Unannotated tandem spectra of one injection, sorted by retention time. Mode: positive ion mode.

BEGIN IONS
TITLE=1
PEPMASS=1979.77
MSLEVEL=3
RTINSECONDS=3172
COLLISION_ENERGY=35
1719.416 13
1847.638 8
1893.157 13
1895.765 100
1903.707 7
1911.504 22
1923.099 11
1925.076 30
1927.700 45
1928.372 28
1932.509 15
1959.808 7
1960.446 72
1964.446 19
1967.723 18
1973.177 38
1975.095 19
1977.486 79
END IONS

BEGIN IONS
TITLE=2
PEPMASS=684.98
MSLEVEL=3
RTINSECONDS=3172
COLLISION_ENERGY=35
177.195 11
325.954 12
373.469 7
396.645 7
453.224 10
454.897 13
460.492 7
516.754 11
523.876 17
525.119 8
573.362 100
574.835 8
583.783 23
621.941 20
END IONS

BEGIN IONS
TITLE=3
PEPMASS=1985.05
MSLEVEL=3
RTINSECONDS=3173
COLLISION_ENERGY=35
1775.568 11
1885.261 27
1916.649 51
1930.213 100
1936.343 24
1960.327 39
1961.175 32
1966.143 11
1967.374 17
1968.210 8
1969.292 11
1974.372 27
1975.341 17
1976.854 25
1977.528 24
1979.510 100
1981.099 15
1983.123 9
END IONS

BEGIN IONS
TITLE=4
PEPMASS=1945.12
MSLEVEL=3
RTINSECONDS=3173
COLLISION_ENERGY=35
1820.412 5
1828.895 3
1829.651 15
1855.105 17
1859.383 20
1863.069 6
1869.125 8
1876.975 6
1879.381 17
1886.928 13
1887.942 4
1893.059 4
1900.600 15
1912.781 7
1919.183 6
1920.587 100
1929.199 12
1935.320 36
END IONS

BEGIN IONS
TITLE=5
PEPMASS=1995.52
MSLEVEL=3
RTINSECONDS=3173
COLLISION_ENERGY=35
1853.830 8
1866.994 22
1873.092 16
1884.013 7
1914.398 10
1926.046 12
1939.342 11
1951.979 7
1956.226 7
1962.500 67
1964.312 28
1967.296 71
1972.767 21
1979.275 15
1980.942 7
1981.625 100
1984.193 15
1986.359 49
END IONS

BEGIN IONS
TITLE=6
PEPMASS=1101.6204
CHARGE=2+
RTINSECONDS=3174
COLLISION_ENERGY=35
1719.708 10
1768.001 7
1801.591 9
1883.981 24
1937.386 7
1941.595 100
1953.786 43
1956.900 8
1958.415 9
1960.264 17
1972.068 22
1981.335 17
1983.194 7
1987.455 11
1989.072 26
1991.741 15
1992.886 35
1998.066 8
END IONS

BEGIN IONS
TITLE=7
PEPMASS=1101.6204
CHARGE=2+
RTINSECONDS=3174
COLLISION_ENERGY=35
1057.713 9
1058.710 10
1145.747 12
1146.710 5
1752.808 6
1837.805 12
1845.170 6
1901.408 21
1951.268 17
1957.995 11
1965.273 26
1966.662 100
1970.347 8
1979.347 22
1980.830 10
1983.060 12
1989.779 34
1991.390 40
END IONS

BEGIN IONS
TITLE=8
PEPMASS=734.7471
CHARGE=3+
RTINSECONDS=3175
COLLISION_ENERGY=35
523.817 22
573.248 48
685.015 77
908.672 25
978.434 25
1027.055 29
1057.575 50
1145.654 69
1934.366 96
1936.097 82
1955.794 22
1970.406 100
1978.132 71
1979.455 47
1983.680 30
1991.904 28
1993.947 79
1998.685 51
END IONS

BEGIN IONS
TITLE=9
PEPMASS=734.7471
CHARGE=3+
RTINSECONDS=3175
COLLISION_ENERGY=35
475.404 11
523.784 11
573.293 44
573.910 12
583.387 13
685.148 100
809.533 13
864.662 11
908.527 29
1027.260 39
1046.667 15
1057.542 28
1058.536 9
1145.674 52
1146.777 18
1933.835 17
1957.681 25
1968.667 19
END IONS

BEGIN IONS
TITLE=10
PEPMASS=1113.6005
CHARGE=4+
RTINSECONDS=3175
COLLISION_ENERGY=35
809.659 10
920.500 11
938.577 79
939.661 100
948.605 8
1038.651 10
1079.675 14
1873.231 8
1898.870 17
1932.404 10
1933.634 54
1969.134 13
1975.523 17
1979.923 11
1980.963 18
1991.830 19
1992.569 54
1995.915 11
END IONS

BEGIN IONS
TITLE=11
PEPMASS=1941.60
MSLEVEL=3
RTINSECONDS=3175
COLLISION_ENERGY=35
1759.255 8
1769.141 4
1810.676 3
1818.447 3
1845.821 44
1854.455 8
1887.272 3
1888.531 3
1901.375 8
1912.953 16
1922.233 41
1923.472 100
1926.508 4
1927.283 4
1927.926 5
1936.921 3
1937.934 2
1938.663 33
END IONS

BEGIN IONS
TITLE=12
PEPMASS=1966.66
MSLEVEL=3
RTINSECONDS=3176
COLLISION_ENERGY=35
1787.336 20
1867.523 31
1882.744 6
1893.238 15
1905.552 7
1911.188 66
1914.356 7
1936.135 7
1937.626 4
1939.242 52
1943.164 100
1944.706 11
1947.146 36
1949.548 6
1955.520 68
1957.850 98
1961.680 17
1963.086 13
END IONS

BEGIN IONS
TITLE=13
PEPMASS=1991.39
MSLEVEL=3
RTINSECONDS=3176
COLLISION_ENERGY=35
1806.084 3
1855.105 5
1858.358 7
1868.115 100
1890.011 4
1903.590 3
1906.411 5
1918.777 55
1929.011 15
1942.004 8
1943.911 36
1946.319 12
1948.110 4
1957.146 5
1960.177 3
1973.080 3
1985.727 17
1987.899 9
END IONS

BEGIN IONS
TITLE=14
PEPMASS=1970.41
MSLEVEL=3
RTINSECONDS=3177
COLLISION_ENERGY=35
1828.581 18
1845.869 9
1871.561 18
1890.425 52
1893.416 13
1895.419 7
1901.755 6
1902.654 100
1910.957 6
1915.341 71
1922.566 6
1939.959 21
1944.360 6
1948.290 9
1960.544 65
1962.664 9
1966.334 20
1968.669 16
END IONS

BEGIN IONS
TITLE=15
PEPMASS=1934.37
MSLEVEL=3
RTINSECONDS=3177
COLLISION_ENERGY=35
1746.907 4
1768.240 5
1772.530 3
1816.827 2
1834.321 2
1836.329 8
1856.964 100
1860.622 2
1867.786 2
1873.113 3
1893.412 4
1898.695 5
1907.066 3
1914.769 14
1918.525 4
1922.737 2
1923.368 13
1924.432 50
END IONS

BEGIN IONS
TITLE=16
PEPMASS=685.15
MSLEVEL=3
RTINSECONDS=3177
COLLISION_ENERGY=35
326.359 10
340.819 11
454.768 7
474.392 8
523.783 39
553.965 7
573.399 100
574.378 5
583.372 8
621.994 11
624.723 4
651.970 2
653.784 3
654.677 8
682.220 2
END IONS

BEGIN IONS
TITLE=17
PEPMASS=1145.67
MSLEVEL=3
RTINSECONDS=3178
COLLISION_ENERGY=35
537.404 15
609.530 6
737.509 19
790.848 7
798.075 14
805.628 5
815.525 9
834.774 6
931.378 18
933.606 48
1014.598 8
1030.615 5
1032.669 57
1046.719 7
1071.712 5
1102.083 7
1127.779 100
1128.900 16
END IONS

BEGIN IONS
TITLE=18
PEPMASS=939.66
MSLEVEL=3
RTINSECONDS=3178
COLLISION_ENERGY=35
358.166 6
452.452 6
453.281 6
627.653 7
711.703 6
729.741 7
740.297 9
746.546 10
773.701 6
774.494 31
791.401 6
792.575 14
810.470 27
861.591 7
904.873 15
921.563 100
922.217 8
922.899 7
END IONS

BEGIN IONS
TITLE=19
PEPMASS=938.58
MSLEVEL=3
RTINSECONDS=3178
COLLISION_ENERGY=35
439.943 21
508.471 11
720.666 35
727.390 8
746.799 15
809.621 38
920.685 100
921.791 22
END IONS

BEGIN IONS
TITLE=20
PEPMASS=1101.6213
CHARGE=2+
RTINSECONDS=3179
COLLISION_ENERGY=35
1057.600 6
1058.544 8
1145.656 7
1146.603 5
1878.644 29
1920.105 7
1936.341 21
1940.301 7
1945.478 26
1949.344 5
1950.987 18
1956.653 9
1963.479 35
1980.255 13
1989.580 4
1990.592 100
1992.819 5
1996.794 36
END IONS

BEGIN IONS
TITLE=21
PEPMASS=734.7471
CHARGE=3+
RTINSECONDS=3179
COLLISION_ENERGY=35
523.866 9
573.337 20
685.000 44
908.438 18
1027.044 12
1046.779 8
1057.653 13
1145.778 29
1857.483 59
1932.788 8
1941.252 11
1954.152 10
1959.443 8
1967.402 20
1971.423 7
1978.655 16
1981.281 8
1990.207 100
END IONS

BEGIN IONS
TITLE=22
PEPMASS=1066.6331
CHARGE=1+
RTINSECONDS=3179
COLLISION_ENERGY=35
452.283 15
506.307 5
534.350 15
539.399 8
565.455 8
619.429 6
647.538 22
662.460 14
743.518 100
747.546 7
758.529 6
775.477 42
844.459 10
856.536 17
862.470 18
953.539 6
1048.616 21
1049.641 10
END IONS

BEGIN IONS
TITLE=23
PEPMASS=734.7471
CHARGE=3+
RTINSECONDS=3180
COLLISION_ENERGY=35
475.139 16
524.022 16
573.460 71
583.317 12
652.148 10
685.212 100
864.455 12
908.518 35
1027.280 58
1046.558 16
1057.599 35
1058.603 19
1145.698 50
1146.766 26
1793.137 13
1869.474 17
1941.368 12
1970.456 71
END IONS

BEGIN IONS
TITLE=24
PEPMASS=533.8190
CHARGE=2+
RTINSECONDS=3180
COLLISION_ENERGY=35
188.114 7
205.087 11
274.152 4
292.225 42
324.198 28
420.248 11
421.346 9
506.453 16
515.437 23
516.394 17
524.858 80
525.582 5
647.404 29
726.394 4
743.477 60
775.471 100
844.663 3
862.573 31
END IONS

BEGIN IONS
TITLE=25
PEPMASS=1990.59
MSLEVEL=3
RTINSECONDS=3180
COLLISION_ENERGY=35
1824.845 3
1907.511 2
1927.119 3
1938.488 12
1947.755 3
1948.582 5
1951.375 100
1955.876 3
1958.933 21
1962.037 2
1964.182 3
1967.766 3
1974.583 5
1975.590 2
1979.071 12
1979.819 2
1986.763 3
1987.456 3
END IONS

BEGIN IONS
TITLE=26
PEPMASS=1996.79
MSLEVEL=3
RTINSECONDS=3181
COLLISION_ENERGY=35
1798.567 11
1849.235 10
1872.113 36
1904.320 13
1906.939 11
1908.934 9
1927.378 12
1930.290 100
1955.316 28
1959.473 12
1960.285 9
1962.082 77
1962.687 11
1966.340 35
1972.929 11
1984.486 45
1990.613 32
1992.249 12
END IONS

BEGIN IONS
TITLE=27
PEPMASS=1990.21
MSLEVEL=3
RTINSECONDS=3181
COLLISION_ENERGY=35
1854.179 5
1860.243 13
1871.309 9
1873.158 100
1893.160 5
1928.265 9
1933.947 17
1938.786 9
1954.045 15
1956.491 5
1958.966 10
1961.952 19
1965.862 7
1968.100 32
1976.988 63
1984.161 19
1985.558 21
1986.869 25
END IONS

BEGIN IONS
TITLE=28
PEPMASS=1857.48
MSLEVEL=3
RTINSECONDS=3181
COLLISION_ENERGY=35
1186.172 6
1722.171 15
1730.330 8
1734.575 18
1754.085 6
1771.808 2
1785.712 2
1789.498 3
1798.937 4
1807.275 8
1808.447 3
1809.807 25
1838.534 5
1845.194 3
1849.910 3
1851.249 100
1852.458 2
1854.754 10
END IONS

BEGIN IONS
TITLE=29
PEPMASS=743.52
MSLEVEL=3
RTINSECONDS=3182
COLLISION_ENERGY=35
242.205 8
324.284 10
384.320 10
402.439 38
407.409 8
411.186 9
420.368 23
424.270 8
434.318 32
452.441 44
515.414 10
516.416 9
521.491 78
522.548 14
533.186 41
539.436 71
707.967 10
725.574 100
END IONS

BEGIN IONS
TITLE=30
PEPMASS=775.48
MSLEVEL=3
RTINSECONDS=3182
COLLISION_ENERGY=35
278.923 13
324.309 20
437.315 14
452.373 29
506.149 17
532.458 16
534.407 36
547.436 20
565.434 92
617.063 27
629.889 14
633.530 16
645.333 52
647.540 100
662.525 55
747.620 92
757.477 85
758.491 92
END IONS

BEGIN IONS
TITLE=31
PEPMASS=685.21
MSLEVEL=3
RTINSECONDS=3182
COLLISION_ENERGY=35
326.235 18
425.336 7
457.371 11
528.043 4
554.485 7
573.479 100
575.526 16
578.560 9
583.507 12
651.918 76
652.523 5
670.717 4
END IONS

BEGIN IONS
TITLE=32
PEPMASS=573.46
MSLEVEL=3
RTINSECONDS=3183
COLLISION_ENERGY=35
421.561 29
496.411 58
523.775 100
559.508 75
564.956 26
END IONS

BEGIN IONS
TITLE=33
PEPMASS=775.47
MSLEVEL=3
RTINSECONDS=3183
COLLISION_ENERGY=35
324.199 17
421.340 9
435.068 24
452.489 27
520.280 9
532.185 13
534.269 26
548.281 8
565.356 80
617.278 13
644.450 10
645.423 60
647.580 14
661.914 12
662.551 46
747.566 100
757.519 63
758.513 75
END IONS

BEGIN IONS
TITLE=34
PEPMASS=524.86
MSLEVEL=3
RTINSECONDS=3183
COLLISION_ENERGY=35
210.736 11
324.164 6
384.135 7
385.118 24
402.100 14
411.266 15
413.941 6
419.964 8
421.306 4
423.029 9
468.806 4
497.202 5
498.303 6
506.555 11
507.497 15
515.263 47
516.320 100
517.978 3
END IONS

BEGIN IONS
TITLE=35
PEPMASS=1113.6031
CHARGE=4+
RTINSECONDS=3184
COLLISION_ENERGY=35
662.485 8
810.347 7
921.691 12
938.593 14
939.599 78
940.594 13
1909.323 100
1936.377 9
1956.292 21
1957.966 9
1963.069 39
1964.681 7
1973.312 55
1982.659 26
1987.171 99
1989.539 69
1997.621 60
1999.422 31
END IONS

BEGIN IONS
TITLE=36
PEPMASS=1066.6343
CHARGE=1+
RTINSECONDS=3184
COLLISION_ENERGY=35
452.342 16
534.469 19
539.420 7
565.414 9
619.441 7
645.439 6
647.473 25
662.485 13
725.409 6
743.428 100
747.551 7
775.539 45
844.509 12
856.503 15
862.647 21
953.569 10
1048.632 33
1049.558 11
END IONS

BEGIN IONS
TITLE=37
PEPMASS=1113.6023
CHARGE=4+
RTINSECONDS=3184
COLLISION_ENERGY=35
938.903 6
939.602 39
940.613 12
1909.234 5
1921.585 10
1931.073 20
1936.892 6
1963.851 5
1971.873 13
1972.905 6
1974.457 7
1979.243 5
1980.299 12
1981.494 9
1993.714 32
1996.333 100
1998.492 5
1999.426 11
END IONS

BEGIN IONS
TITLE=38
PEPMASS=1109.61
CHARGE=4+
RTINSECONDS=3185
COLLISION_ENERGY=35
944.456 14
1856.948 33
1873.964 27
1901.587 18
1922.632 92
1928.341 17
1949.544 21
1952.806 31
1953.463 47
1958.646 11
1970.361 27
1978.486 29
1980.428 100
1981.968 13
1982.578 20
1989.858 31
1991.590 17
1993.332 12
END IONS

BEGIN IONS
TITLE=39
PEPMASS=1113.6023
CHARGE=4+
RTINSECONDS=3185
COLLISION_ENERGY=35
938.682 25
939.653 100
1079.723 17
1080.557 18
1751.019 15
1929.447 24
1934.979 15
1954.708 22
1955.700 18
1959.071 33
1963.645 21
1968.640 28
1971.535 17
1972.661 21
1976.867 19
1979.810 19
1981.194 17
1987.948 26
END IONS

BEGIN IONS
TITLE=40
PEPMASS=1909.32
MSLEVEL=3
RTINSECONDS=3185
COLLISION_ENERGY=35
1629.652 24
1730.379 16
1787.851 10
1815.087 43
1818.944 17
1831.884 30
1833.101 8
1841.462 7
1844.049 14
1855.215 22
1858.278 78
1862.972 22
1867.122 22
1870.684 12
1873.572 48
1874.327 11
1891.632 81
1906.194 100
END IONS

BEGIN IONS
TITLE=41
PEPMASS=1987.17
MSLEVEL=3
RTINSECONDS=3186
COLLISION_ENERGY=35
1762.508 16
1807.450 44
1902.414 15
1905.459 20
1916.794 19
1921.292 16
1927.188 32
1937.288 31
1941.045 32
1944.852 36
1945.757 25
1965.067 20
1970.777 51
1974.427 87
1976.239 13
1978.585 17
1979.947 100
1985.510 19
END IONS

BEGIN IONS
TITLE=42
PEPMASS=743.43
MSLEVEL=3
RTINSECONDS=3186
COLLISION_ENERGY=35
292.298 14
298.242 10
324.092 22
402.369 23
409.193 10
411.375 11
420.313 22
434.280 22
452.394 35
494.518 10
520.857 8
521.585 31
533.303 20
539.344 94
690.559 11
707.466 14
725.463 100
726.400 16
END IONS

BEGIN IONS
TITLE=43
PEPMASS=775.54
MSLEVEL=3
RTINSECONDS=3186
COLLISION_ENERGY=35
324.220 19
407.004 30
421.541 29
436.755 46
452.619 41
506.472 25
532.101 56
534.524 33
547.347 20
565.382 66
645.269 69
647.417 69
662.472 38
729.831 20
730.576 18
747.502 92
757.359 58
758.487 100
END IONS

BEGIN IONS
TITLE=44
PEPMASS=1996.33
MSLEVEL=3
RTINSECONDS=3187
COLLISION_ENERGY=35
1819.158 2
1823.929 7
1906.352 5
1910.559 10
1913.151 2
1926.007 3
1953.385 4
1958.333 11
1959.007 47
1966.710 7
1970.771 3
1973.479 28
1980.285 3
1982.252 16
1983.302 100
1985.427 4
1991.024 38
1993.916 10
END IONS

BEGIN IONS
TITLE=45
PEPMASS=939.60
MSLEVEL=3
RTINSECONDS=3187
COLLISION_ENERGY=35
340.691 6
453.363 12
515.288 7
609.347 5
626.516 15
627.621 13
739.433 8
757.781 7
759.158 6
774.838 7
792.607 31
793.582 13
809.606 7
810.614 46
903.645 8
904.555 20
921.629 100
922.618 9
END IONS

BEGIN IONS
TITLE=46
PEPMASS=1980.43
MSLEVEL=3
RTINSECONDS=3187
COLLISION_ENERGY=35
1859.983 8
1867.474 10
1894.956 22
1902.220 7
1908.368 20
1911.164 10
1930.572 9
1936.801 10
1937.940 8
1948.982 17
1951.156 100
1952.896 17
1959.463 23
1965.922 93
1966.787 65
1968.075 16
1976.735 13
1978.007 12
END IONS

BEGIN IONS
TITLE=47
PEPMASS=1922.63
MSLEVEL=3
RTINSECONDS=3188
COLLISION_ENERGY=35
1673.083 3
1734.401 3
1779.188 9
1782.484 3
1795.997 81
1805.418 3
1826.387 3
1858.525 3
1870.868 12
1875.430 2
1886.708 6
1888.037 16
1890.254 5
1899.604 100
1900.728 2
1903.790 2
1906.096 16
1913.498 7
END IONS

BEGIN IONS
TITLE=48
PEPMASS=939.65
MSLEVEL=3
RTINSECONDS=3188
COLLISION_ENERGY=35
340.089 12
357.305 20
464.138 9
549.440 8
591.277 15
610.620 13
626.406 18
627.694 11
696.941 38
718.231 9
746.597 38
774.503 17
791.786 14
792.755 56
810.454 87
811.085 32
921.564 100
922.702 16
END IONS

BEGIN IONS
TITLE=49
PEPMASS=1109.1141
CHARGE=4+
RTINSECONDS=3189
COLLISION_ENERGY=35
1866.669 21
1893.542 48
1900.608 24
1913.420 35
1929.911 21
1938.963 15
1954.049 30
1956.051 26
1961.368 17
1974.553 87
1978.939 13
1979.855 100
1981.889 33
1991.883 98
1993.621 20
1994.732 23
1995.800 41
1999.676 31
END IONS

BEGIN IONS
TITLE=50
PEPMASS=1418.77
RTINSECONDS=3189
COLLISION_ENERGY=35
469.739 30
678.108 42
758.686 25
802.257 17
809.902 18
1023.524 50
1106.509 99
1152.998 72
1165.457 33
1171.325 63
1253.774 28
1270.623 43
1271.970 63
1384.068 22
1400.763 78
1401.937 73
1404.448 100
END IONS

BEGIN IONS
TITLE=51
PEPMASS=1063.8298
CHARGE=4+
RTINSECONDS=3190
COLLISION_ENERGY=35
1801.653 15
1865.775 17
1890.725 12
1898.708 24
1934.631 15
1948.476 19
1953.978 20
1964.064 100
1974.727 55
1980.191 30
1982.998 26
1986.572 40
1991.227 69
1993.528 14
1994.595 44
1996.779 44
1999.024 25
1999.978 20
END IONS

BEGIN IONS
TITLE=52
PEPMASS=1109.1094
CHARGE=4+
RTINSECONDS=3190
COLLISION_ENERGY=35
1845.526 26
1921.510 31
1923.960 13
1941.876 80
1957.434 26
1960.783 28
1964.809 19
1970.172 12
1975.840 55
1980.523 19
1982.975 100
1984.146 23
1985.065 22
1986.742 16
1989.243 17
1992.159 99
1997.283 38
1999.315 16
END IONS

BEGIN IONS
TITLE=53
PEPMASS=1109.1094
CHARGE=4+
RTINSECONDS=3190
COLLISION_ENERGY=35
1859.016 18
1880.286 9
1889.196 29
1905.036 33
1920.276 100
1924.685 8
1929.208 27
1948.030 12
1957.453 34
1959.897 14
1964.797 31
1966.957 13
1978.507 27
1988.567 39
1992.952 14
1993.925 40
1996.829 48
1999.616 58
END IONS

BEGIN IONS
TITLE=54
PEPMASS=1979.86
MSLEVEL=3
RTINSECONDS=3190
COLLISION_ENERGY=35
1865.645 9
1884.374 15
1897.713 11
1915.698 25
1922.964 9
1930.023 100
1935.135 6
1937.900 7
1941.812 7
1944.367 6
1946.667 12
1948.923 23
1950.873 37
1969.862 12
1971.042 56
1975.644 19
1978.061 21
1979.841 24
END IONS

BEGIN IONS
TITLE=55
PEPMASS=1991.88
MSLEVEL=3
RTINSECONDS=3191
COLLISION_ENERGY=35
1866.043 23
1887.877 24
1888.969 12
1892.780 13
1912.536 10
1919.138 34
1928.896 17
1931.907 13
1935.340 24
1941.062 45
1952.436 15
1957.174 30
1958.050 13
1971.092 10
1976.399 30
1978.632 100
1985.214 14
1986.977 9
END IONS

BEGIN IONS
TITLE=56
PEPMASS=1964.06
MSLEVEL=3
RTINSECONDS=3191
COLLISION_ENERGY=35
1839.010 36
1843.549 19
1846.057 22
1901.062 14
1904.986 14
1914.678 54
1919.058 18
1922.457 100
1924.505 7
1928.821 9
1929.882 26
1931.397 9
1935.238 10
1936.026 28
1943.106 11
1944.715 10
1947.167 12
1960.654 38
END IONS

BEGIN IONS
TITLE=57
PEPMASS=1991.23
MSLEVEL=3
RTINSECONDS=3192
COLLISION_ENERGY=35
1882.096 27
1928.763 64
1934.414 59
1944.039 19
1948.882 44
1949.554 24
1951.388 66
1959.640 20
1961.500 53
1965.379 25
1967.895 34
1971.828 63
1974.815 31
1977.900 51
1983.096 32
1985.603 19
1986.953 28
1988.033 100
END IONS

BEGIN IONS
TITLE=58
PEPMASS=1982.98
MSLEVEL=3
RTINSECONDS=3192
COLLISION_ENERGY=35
1810.587 10
1875.845 11
1882.581 17
1890.088 13
1893.884 6
1907.340 6
1929.222 100
1931.811 6
1935.771 11
1957.194 14
1960.384 31
1964.118 13
1964.922 15
1965.728 50
1969.226 11
1972.273 7
1974.448 10
1975.781 9
END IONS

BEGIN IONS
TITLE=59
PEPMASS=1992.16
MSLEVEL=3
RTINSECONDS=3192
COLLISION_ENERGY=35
1744.715 30
1836.632 13
1891.860 7
1915.078 100
1924.358 8
1926.545 28
1935.251 14
1942.302 41
1944.114 22
1953.881 8
1965.558 12
1974.499 15
1975.514 52
1976.816 17
1980.196 32
1981.878 40
1987.816 9
1989.718 26
END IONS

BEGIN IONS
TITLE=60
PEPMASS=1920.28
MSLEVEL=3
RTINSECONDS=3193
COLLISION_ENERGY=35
626.960 19
1740.935 20
1762.892 28
1776.204 16
1780.157 35
1786.576 14
1788.036 33
1801.172 17
1803.594 32
1832.240 53
1854.099 31
1862.087 19
1868.275 98
1870.482 16
1895.819 21
1896.566 37
1911.726 29
1917.173 100
END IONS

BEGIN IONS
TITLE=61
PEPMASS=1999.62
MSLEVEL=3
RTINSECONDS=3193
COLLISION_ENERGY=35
1896.327 49
1916.521 8
1926.510 10
1936.858 12
1953.996 7
1954.743 19
1956.649 10
1958.233 10
1963.338 32
1966.283 11
1968.070 27
1977.907 10
1979.073 13
1982.463 11
1987.662 13
1992.066 13
1994.064 19
1994.704 100
END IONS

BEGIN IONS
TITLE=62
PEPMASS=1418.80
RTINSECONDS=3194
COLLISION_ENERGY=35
581.621 48
582.606 31
663.768 20
739.398 52
742.711 23
828.568 84
996.589 49
1068.781 88
1074.797 37
1200.869 53
1201.614 32
1255.841 62
1271.729 30
1320.903 17
1343.825 63
1346.590 41
1383.985 14
1399.759 100
END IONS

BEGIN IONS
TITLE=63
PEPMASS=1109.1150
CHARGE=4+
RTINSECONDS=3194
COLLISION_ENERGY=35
944.419 25
1076.333 19
1132.325 16
1832.942 20
1858.702 35
1872.234 18
1904.008 24
1916.962 100
1956.360 25
1970.307 24
1979.114 32
1986.640 20
1988.617 29
1993.119 27
1993.997 15
1995.751 60
1998.808 52
1999.645 15
END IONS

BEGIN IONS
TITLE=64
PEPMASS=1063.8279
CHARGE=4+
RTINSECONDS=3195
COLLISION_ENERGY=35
836.034 14
1887.492 14
1938.345 100
1940.943 42
1945.707 40
1948.436 46
1957.160 23
1960.992 16
1970.351 20
1973.809 17
1976.458 69
1980.255 13
1988.005 17
1991.285 19
1995.346 21
1996.800 28
1997.766 34
1999.059 18
END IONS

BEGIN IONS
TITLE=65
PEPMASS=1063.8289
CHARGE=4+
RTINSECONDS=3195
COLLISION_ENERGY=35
908.510 8
1026.581 11
1032.646 8
1082.766 12
1840.331 9
1896.771 11
1910.118 6
1910.847 23
1949.926 9
1952.094 26
1954.303 13
1966.599 20
1986.796 5
1988.380 41
1990.512 9
1992.378 100
1994.845 7
1997.500 6
END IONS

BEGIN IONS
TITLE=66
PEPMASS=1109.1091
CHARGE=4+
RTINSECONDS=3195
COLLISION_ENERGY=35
1887.781 68
1906.791 25
1920.442 32
1933.200 42
1941.820 22
1957.346 52
1961.425 52
1962.259 56
1967.876 27
1977.229 30
1978.183 32
1979.941 18
1980.796 57
1982.707 42
1987.235 50
1987.903 59
1990.494 100
1998.502 40
END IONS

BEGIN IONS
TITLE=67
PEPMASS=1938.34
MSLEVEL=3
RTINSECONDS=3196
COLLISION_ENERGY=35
1639.927 5
1706.930 7
1734.390 18
1805.759 100
1808.365 16
1844.924 6
1851.736 10
1853.412 15
1861.467 87
1864.114 6
1899.282 5
1900.344 8
1904.346 16
1910.112 5
1924.206 87
1928.654 8
1929.412 9
1934.739 12
END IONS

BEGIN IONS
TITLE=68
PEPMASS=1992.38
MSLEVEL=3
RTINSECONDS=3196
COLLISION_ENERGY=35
1831.065 4
1862.754 5
1868.958 7
1876.127 10
1904.894 5
1914.158 8
1935.493 4
1937.569 5
1946.448 26
1948.437 8
1960.516 4
1962.594 14
1966.672 16
1968.694 100
1971.118 83
1977.662 11
1981.437 15
1989.149 14
END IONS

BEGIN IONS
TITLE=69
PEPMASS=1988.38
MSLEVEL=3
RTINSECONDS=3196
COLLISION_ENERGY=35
1888.957 5
1891.690 4
1894.968 3
1901.165 100
1910.568 10
1931.511 6
1935.965 21
1942.864 6
1951.584 6
1957.081 21
1957.927 5
1959.768 23
1964.071 5
1969.085 3
1969.925 14
1973.095 12
1975.941 77
1980.417 71
END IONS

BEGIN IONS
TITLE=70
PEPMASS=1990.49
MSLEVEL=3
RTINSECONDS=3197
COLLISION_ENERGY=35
1781.374 19
1894.949 82
1896.058 20
1900.311 13
1931.660 57
1944.305 60
1951.178 16
1958.841 80
1964.695 12
1967.591 46
1973.663 22
1976.595 24
1980.016 100
1981.090 19
1983.156 15
1984.697 31
1986.689 36
1988.431 11
END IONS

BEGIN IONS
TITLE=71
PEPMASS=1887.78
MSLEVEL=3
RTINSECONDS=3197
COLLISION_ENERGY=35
912.321 23
1053.994 11
1301.555 12
1469.611 15
1480.473 13
1598.909 14
1730.362 54
1786.921 10
1806.534 9
1809.425 20
1814.525 18
1826.794 34
1841.623 13
1850.636 100
1853.102 9
1866.280 22
1871.571 9
1876.439 10
END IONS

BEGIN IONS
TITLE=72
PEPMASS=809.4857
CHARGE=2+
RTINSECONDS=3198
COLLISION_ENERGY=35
323.851 40
417.295 40
443.329 48
473.603 74
497.418 66
566.454 54
583.431 99
616.675 41
710.642 100
781.574 51
791.085 43
792.448 89
883.598 32
989.655 35
1046.312 54
1135.074 75
1145.989 76
1292.876 41
END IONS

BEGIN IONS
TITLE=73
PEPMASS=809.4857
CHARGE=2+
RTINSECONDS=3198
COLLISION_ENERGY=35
473.342 53
474.423 4
572.429 7
743.966 6
947.439 2
1046.778 8
1127.711 8
1145.619 100
1146.688 10
END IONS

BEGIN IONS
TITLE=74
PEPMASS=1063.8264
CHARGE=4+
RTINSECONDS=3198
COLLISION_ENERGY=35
1901.675 27
1925.122 26
1932.485 100
1938.744 50
1944.286 24
1955.714 30
1963.743 21
1965.397 54
1968.580 63
1972.055 35
1975.868 23
1976.522 14
1978.533 17
1991.327 21
1993.477 12
1995.011 15
1997.533 56
1999.749 59
END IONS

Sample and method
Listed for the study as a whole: food metagenome, blank sample
MS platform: LTQ-FT (Thermo Fisher Scientific)
This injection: organism: food metagenome; food: Cheeses (processed)
Dataset: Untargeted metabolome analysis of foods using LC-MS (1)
